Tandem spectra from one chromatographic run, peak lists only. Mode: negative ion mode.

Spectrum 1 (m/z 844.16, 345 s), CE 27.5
mz: 377.07,539.34,696.92,697.54,721.63,723.53,724.49,767.48,768.67,780.26,782.54,792.42,793.55
Int.: 0.10,0.08,0.06,0.40,0.03,0.93,0.18,0.16,0.03,0.06,1.00,0.18,0.08

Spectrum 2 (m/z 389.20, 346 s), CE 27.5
mz: 271.26,297.19,315.14
Int.: 0.04,1.00,0.84

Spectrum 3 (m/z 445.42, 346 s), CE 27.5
mz: 190.96,295.30,313.32,314.28,331.28,415.31,416.30,427.28,428.36
Int.: 0.10,0.06,1.00,0.22,0.04,0.33,0.12,0.14,0.04

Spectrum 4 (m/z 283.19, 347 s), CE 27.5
mz: 82.97,108.90,135.03,155.10,159.05,161.14,163.12,174.03,175.11,185.08,187.13,189.21,199.16,214.18,255.27,263.21,265.11,266.23
Int.: 0.09,0.10,0.10,0.04,0.07,0.05,0.04,0.51,0.04,0.05,0.22,0.05,0.28,0.04,0.04,0.08,1.00,0.12

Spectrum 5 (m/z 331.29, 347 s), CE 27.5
mz: 313.22,314.22,331.21
Int.: 1.00,0.18,0.03

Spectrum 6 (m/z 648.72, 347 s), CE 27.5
mz: 237.25,263.18,349.54,366.41,367.45,368.50,392.43,393.44,408.45,409.42,600.64,601.68,616.59,617.67,618.67,619.73,629.64,630.62
Int.: 0.08,0.24,0.16,0.42,0.61,0.10,1.00,0.28,0.21,0.05,0.17,0.06,0.33,0.16,0.79,0.39,0.26,0.10

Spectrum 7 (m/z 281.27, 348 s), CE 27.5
mz: 171.23,180.90,189.06,211.34,224.07,236.29,237.20,248.29,249.02,250.15,251.16,253.27,262.19,263.22,264.21,272.99,279.12,281.32
Int.: 0.04,0.07,0.09,0.05,0.09,0.10,0.19,0.09,0.06,0.09,0.05,0.20,0.34,1.00,0.24,0.06,0.07,0.85

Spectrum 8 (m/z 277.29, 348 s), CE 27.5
mz: 179.09,233.18,257.13,259.23,275.14
Int.: 0.05,1.00,0.04,0.27,0.03

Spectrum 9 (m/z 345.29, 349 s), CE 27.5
mz: 313.24,314.31,331.26
Int.: 1.00,0.22,0.05

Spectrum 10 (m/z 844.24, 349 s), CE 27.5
mz: 697.53,723.45,724.49,767.44,782.54,792.43
Int.: 0.36,0.99,0.20,0.15,1.00,0.07

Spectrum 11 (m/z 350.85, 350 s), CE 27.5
mz: 233.16,259.24,277.30,321.13,323.35,330.48,335.24,336.21,337.29
Int.: 0.52,0.14,0.31,0.03,0.03,0.03,1.00,0.81,0.10

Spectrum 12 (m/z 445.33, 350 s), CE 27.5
mz: 191.01,295.31,313.37,314.38,331.33,415.37,416.41,427.40,428.35
Int.: 0.10,0.04,1.00,0.21,0.03,0.35,0.12,0.13,0.04

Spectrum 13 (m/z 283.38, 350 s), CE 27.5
mz: 83.06,135.04,159.13,160.90,163.22,172.91,174.09,187.06,189.23,199.22,200.22,229.08,239.20,255.21,264.10,265.17,266.01,283.29
Int.: 0.09,0.30,0.08,0.08,0.08,0.05,0.50,0.21,0.16,0.20,0.07,0.05,0.07,0.06,0.11,1.00,0.14,0.63

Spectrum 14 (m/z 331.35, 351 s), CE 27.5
mz: 313.28,314.29,331.28
Int.: 1.00,0.24,0.04

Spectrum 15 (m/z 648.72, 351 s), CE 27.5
mz: 237.19,263.21,349.37,366.36,367.35,368.53,392.37,393.50,408.49,409.57,600.70,601.66,616.59,617.76,618.68,619.65,629.56,630.62
Int.: 0.08,0.21,0.14,0.40,0.56,0.11,1.00,0.25,0.20,0.05,0.12,0.07,0.26,0.18,0.75,0.32,0.24,0.12

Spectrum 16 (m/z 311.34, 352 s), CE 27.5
mz: 182.96,184.15,197.98,201.14,213.28,264.86,267.15,292.28,293.29,294.36,311.30
Int.: 0.33,0.07,0.08,0.06,0.03,0.04,0.04,0.07,1.00,0.15,0.30

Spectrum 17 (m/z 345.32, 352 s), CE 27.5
mz: 313.27,314.30,331.24
Int.: 1.00,0.14,0.03

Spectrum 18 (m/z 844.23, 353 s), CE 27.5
mz: 696.87,697.51,723.43,724.39,767.47,782.48,792.50,793.66
Int.: 0.05,0.37,0.96,0.21,0.10,1.00,0.07,0.03

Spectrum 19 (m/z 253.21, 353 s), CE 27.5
mz: 97.10,141.01,145.96,209.19,235.14,236.28,253.15
Int.: 0.01,0.01,0.01,0.02,0.21,0.03,1.00

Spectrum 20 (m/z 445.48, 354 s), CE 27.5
mz: 190.98,295.27,313.26,314.39,331.21,415.33,416.33,427.35,428.37
Int.: 0.11,0.05,1.00,0.18,0.04,0.30,0.11,0.12,0.04

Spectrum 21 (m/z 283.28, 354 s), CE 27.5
mz: 83.06,135.13,159.04,160.97,163.04,174.00,175.12,187.15,189.14,199.13,229.05,251.17,252.90,255.22,264.51,265.29,266.23,283.40
Int.: 0.08,0.25,0.10,0.10,0.15,0.67,0.09,0.38,0.16,0.33,0.08,0.08,0.08,0.10,0.15,1.00,0.09,0.26

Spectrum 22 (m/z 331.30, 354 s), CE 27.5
mz: 313.31,314.27,331.30
Int.: 1.00,0.21,0.04

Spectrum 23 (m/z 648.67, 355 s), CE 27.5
mz: 237.25,263.18,349.37,366.44,367.43,368.49,392.47,393.40,408.35,409.50,600.72,601.67,616.60,617.88,618.73,619.72,629.60,630.58
Int.: 0.06,0.19,0.16,0.40,0.56,0.08,1.00,0.24,0.24,0.04,0.12,0.05,0.29,0.17,0.76,0.30,0.22,0.09

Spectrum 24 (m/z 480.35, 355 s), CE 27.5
mz: 409.23,423.53,424.31,425.38,437.42
Int.: 1.00,0.10,0.54,0.06,0.03

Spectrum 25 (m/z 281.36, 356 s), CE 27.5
mz: 123.89,190.25,206.81,224.98,234.35,236.38,238.21,245.25,248.17,251.18,252.44,253.36,254.41,262.25,263.31,264.32,265.07,281.29
Int.: 0.05,0.05,0.08,0.11,0.07,0.08,0.08,0.10,0.13,0.11,0.05,0.11,0.07,0.83,1.00,0.24,0.12,0.78

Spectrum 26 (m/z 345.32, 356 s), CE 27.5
mz: 313.31,314.25,331.25
Int.: 1.00,0.20,0.05

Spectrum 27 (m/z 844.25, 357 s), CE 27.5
mz: 697.37,723.43,724.43,767.40,782.49,792.46
Int.: 0.42,1.00,0.16,0.18,0.99,0.07

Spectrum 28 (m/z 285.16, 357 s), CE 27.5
mz: 83.04,109.05,122.98,135.11,137.17,149.07,159.16,160.99,163.01,174.03,189.10,201.12,239.26,257.32,265.13,266.28,267.26,268.22
Int.: 0.04,0.03,0.05,0.04,0.03,0.04,0.08,0.06,0.04,0.68,0.10,0.19,0.03,0.04,0.11,0.04,1.00,0.14

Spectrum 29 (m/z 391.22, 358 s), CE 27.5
mz: 299.20,317.18
Int.: 1.00,0.42

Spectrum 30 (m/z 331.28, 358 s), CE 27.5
mz: 313.28,314.29,331.30
Int.: 1.00,0.22,0.05

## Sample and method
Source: Rattus norvegicus
Mass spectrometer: Thermo Q Exactive Orbitrap
Study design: Study of cerebral metabolite pools in rat brain after acute cocaine injection and after withdrawal following repeated cocaine, compared with controls.
Run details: method: negative mode, reversed phase C18-PFP; material: brain tissue; chromatography: Reversed phase; ACE Excel 2 C18-PFP (100 x 2.1mm, 2um)
Dataset: Cocaine administration and withdrawal
Repository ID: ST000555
